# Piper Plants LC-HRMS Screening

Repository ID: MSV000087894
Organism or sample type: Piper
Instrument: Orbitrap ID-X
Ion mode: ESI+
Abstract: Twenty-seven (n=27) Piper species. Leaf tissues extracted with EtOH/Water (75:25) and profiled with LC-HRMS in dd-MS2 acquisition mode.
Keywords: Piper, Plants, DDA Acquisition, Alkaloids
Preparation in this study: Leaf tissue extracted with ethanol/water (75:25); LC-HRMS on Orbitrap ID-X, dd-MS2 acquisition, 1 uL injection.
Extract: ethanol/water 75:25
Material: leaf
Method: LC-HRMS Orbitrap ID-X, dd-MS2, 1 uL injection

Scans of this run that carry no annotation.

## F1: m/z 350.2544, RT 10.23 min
pic 87.062 intensité 273
pic 91.021 intensité 122
pic 105.073 intensité 362
pic 107.052 intensité 79
pic 109.032 intensité 135
pic 115.094 intensité 786
pic 119.049 intensité 46
pic 124.935 intensité 53
pic 133.104 intensité 999
pic 135.063 intensité 57
pic 135.084 intensité 225
pic 143.089 intensité 426
pic 171.120 intensité 374

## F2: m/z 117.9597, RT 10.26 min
pic 58.065 intensité 999
pic 59.073 intensité 655
pic 76.933 intensité 35

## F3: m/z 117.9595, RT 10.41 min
pic 58.065 intensité 999
pic 59.073 intensité 617
pic 76.933 intensité 34

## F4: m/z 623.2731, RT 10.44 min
pic 187.096 intensité 44
pic 199.217 intensité 21
pic 205.050 intensité 40
pic 206.054 intensité 27
pic 276.125 intensité 41
pic 277.127 intensité 75
pic 278.129 intensité 63
pic 279.132 intensité 36
pic 283.082 intensité 73
pic 298.106 intensité 732
pic 301.163 intensité 24
pic 325.189 intensité 111
pic 348.157 intensité 999
pic 360.229 intensité 23
pic 623.273 intensité 134

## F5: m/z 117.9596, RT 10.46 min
pic 58.065 intensité 999
pic 59.073 intensité 634
pic 76.933 intensité 31

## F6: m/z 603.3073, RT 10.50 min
pic 76.954 intensité 27
pic 98.061 intensité 999
pic 99.064 intensité 155
pic 117.071 intensité 33
pic 135.081 intensité 86
pic 136.086 intensité 31
pic 152.072 intensité 76
pic 163.077 intensité 88
pic 165.056 intensité 50
pic 205.051 intensité 190
pic 206.055 intensité 98
pic 206.156 intensité 258
pic 207.159 intensité 131
pic 217.145 intensité 41
pic 223.145 intensité 34
pic 234.151 intensité 671
pic 235.154 intensité 448
pic 257.254 intensité 26
pic 276.126 intensité 232
pic 276.153 intensité 27
pic 277.129 intensité 210
pic 305.226 intensité 152
pic 306.229 intensité 144
pic 421.219 intensité 30

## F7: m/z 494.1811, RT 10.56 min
pic 98.060 intensité 55
pic 166.088 intensité 999
pic 169.110 intensité 52
pic 224.178 intensité 52
pic 231.879 intensité 52
pic 298.108 intensité 57
pic 299.111 intensité 161
pic 300.115 intensité 147
pic 398.446 intensité 52
pic 421.413 intensité 51

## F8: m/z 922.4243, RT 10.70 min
pic 283.082 intensité 57
pic 298.105 intensité 574
pic 322.141 intensité 687
pic 334.129 intensité 24
pic 597.256 intensité 999
pic 649.150 intensité 21
pic 704.243 intensité 22

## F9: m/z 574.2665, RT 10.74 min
pic 98.060 intensité 135
pic 135.045 intensité 50
pic 165.055 intensité 69
pic 205.051 intensité 273
pic 206.053 intensité 66
pic 244.099 intensité 999
pic 276.124 intensité 191
pic 277.129 intensité 109
pic 340.155 intensité 60
pic 355.142 intensité 39
pic 368.146 intensité 49

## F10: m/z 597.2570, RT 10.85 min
pic 237.768 intensité 64
pic 245.127 intensité 354
pic 298.106 intensité 999
pic 322.142 intensité 784
pic 533.201 intensité 69
pic 597.258 intensité 125

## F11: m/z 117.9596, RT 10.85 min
pic 58.065 intensité 999
pic 59.073 intensité 623
pic 76.933 intensité 29

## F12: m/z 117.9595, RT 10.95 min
pic 58.065 intensité 999
pic 59.073 intensité 611
pic 59.930 intensité 21
pic 76.933 intensité 35
pic 95.049 intensité 23
